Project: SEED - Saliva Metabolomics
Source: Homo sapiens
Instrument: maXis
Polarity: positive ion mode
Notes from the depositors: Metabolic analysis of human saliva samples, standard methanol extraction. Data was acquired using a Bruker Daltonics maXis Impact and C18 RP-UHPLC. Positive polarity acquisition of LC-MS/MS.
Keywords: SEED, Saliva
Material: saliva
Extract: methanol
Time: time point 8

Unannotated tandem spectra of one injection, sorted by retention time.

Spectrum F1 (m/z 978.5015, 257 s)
862.447 (451)
861.446 (761)
668.347 (233)
667.343 (691)
597.311 (254)
596.808 (240)
570.290 (658)
473.237 (999)
376.185 (621)
136.075 (347)

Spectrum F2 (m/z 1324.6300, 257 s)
1142.559 (561)
1074.483 (665)
778.884 (490)
778.382 (575)
728.357 (535)
389.178 (621)
355.160 (999)
267.133 (601)
226.117 (513)
136.075 (453)

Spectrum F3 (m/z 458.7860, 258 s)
366.200 (220)
365.195 (999)
348.170 (133)
347.185 (489)
251.150 (193)
233.140 (247)
229.155 (965)
223.156 (213)
110.072 (775)
70.066 (143)

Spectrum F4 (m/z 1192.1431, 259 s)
1157.129 (77)
989.521 (102)
434.217 (234)
433.213 (999)
336.160 (79)
318.149 (195)
261.127 (207)
233.132 (192)
173.094 (199)
116.072 (71)

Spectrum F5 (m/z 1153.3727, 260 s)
1080.592 (90)
1080.090 (150)
1079.588 (103)
983.037 (85)
982.537 (73)
835.443 (94)
818.106 (67)
544.282 (95)
280.140 (170)
279.137 (999)

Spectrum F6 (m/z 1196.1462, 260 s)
1157.130 (71)
989.519 (81)
434.216 (273)
433.213 (999)
336.160 (80)
318.149 (185)
261.127 (212)
233.131 (204)
173.095 (207)
116.072 (93)

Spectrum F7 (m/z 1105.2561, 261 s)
862.463 (318)
861.460 (645)
668.355 (225)
667.352 (538)
570.298 (597)
474.248 (279)
473.245 (999)
377.195 (196)
376.191 (979)
279.137 (273)

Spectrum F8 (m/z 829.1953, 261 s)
714.890 (535)
714.388 (719)
667.352 (900)
570.298 (509)
473.245 (999)
376.192 (994)
323.175 (411)
302.153 (460)
279.138 (652)
195.116 (373)

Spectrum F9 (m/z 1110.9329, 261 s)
862.463 (370)
861.460 (665)
818.105 (226)
667.353 (552)
571.301 (220)
570.298 (619)
474.249 (244)
473.245 (999)
376.192 (857)
279.137 (247)

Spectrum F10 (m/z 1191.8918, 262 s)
1157.130 (82)
989.521 (96)
434.216 (252)
433.213 (999)
336.159 (84)
318.149 (203)
261.127 (214)
233.132 (197)
173.094 (187)
116.072 (72)

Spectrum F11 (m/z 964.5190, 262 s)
862.461 (244)
861.459 (430)
667.352 (604)
570.298 (468)
474.249 (425)
473.246 (860)
376.191 (999)
323.176 (306)
302.153 (219)
279.137 (314)

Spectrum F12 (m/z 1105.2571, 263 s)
862.465 (303)
861.460 (604)
668.355 (230)
667.353 (536)
571.302 (211)
570.298 (578)
474.248 (244)
473.245 (999)
376.192 (966)
279.137 (267)
